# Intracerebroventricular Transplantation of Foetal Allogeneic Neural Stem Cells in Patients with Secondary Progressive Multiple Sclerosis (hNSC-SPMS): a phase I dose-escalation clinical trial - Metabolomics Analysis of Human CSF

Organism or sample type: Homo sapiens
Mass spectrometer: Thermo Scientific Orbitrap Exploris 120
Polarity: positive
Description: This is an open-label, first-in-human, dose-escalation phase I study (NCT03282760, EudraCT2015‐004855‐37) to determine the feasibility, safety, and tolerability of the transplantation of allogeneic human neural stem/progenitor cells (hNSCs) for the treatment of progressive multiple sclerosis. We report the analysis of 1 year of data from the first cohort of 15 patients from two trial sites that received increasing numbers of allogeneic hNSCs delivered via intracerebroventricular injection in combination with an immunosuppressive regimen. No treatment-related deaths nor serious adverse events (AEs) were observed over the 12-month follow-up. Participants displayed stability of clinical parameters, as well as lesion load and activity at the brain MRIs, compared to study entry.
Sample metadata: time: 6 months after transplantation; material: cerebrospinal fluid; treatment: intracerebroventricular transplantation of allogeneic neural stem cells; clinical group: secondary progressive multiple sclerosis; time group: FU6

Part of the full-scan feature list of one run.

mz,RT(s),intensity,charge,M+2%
446.2848,157,1.7e5,-,-
100.1123,157,8.2e4,-,-
67.0416,157,5.7e4,-,-
513.1076,157,4.8e4,-,-
880.2615,157,4.2e4,-,-
123.9645,157,4.4e5,-,-
103.9555,157,3.7e5,-,-
284.3312,157,2.3e5,-,-
540.1240,157,1.7e5,1,-
705.2117,157,1.4e5,-,-
693.4760,157,1.3e5,-,-
83.0605,157,1.1e5,-,-
311.2193,157,1.1e5,-,-
563.1081,157,1.1e5,-,-
723.1434,157,1.1e5,1,-
515.0887,157,8.2e4,-,-
688.5211,157,8.0e4,-,-
147.9774,157,7.2e4,-,-
651.0641,157,5.5e4,-,-
730.2454,157,4.7e4,-,-
115.1232,157,4.3e4,-,-
545.0797,157,6.5e5,1,30
110.0202,157,6.1e5,-,-
311.1264,157,4.0e5,1,-
102.1279,157,3.2e5,1,-
447.1011,157,2.1e5,1,-
105.9537,157,2.0e5,-,-
111.0204,157,1.8e5,-,-
562.1109,157,1.6e5,-,-
379.1138,157,1.6e5,-,-
679.4184,157,1.5e5,1,-
644.4949,157,1.3e5,1,-
145.9792,157,1.2e5,-,-
523.0977,157,1.2e5,1,-
424.2720,157,1.1e5,-,-
298.3468,157,1.0e5,-,-
556.1556,157,1.0e5,1,25
712.1647,157,7.7e4,-,-
199.1692,157,6.7e4,-,-
583.0765,157,6.6e4,-,-
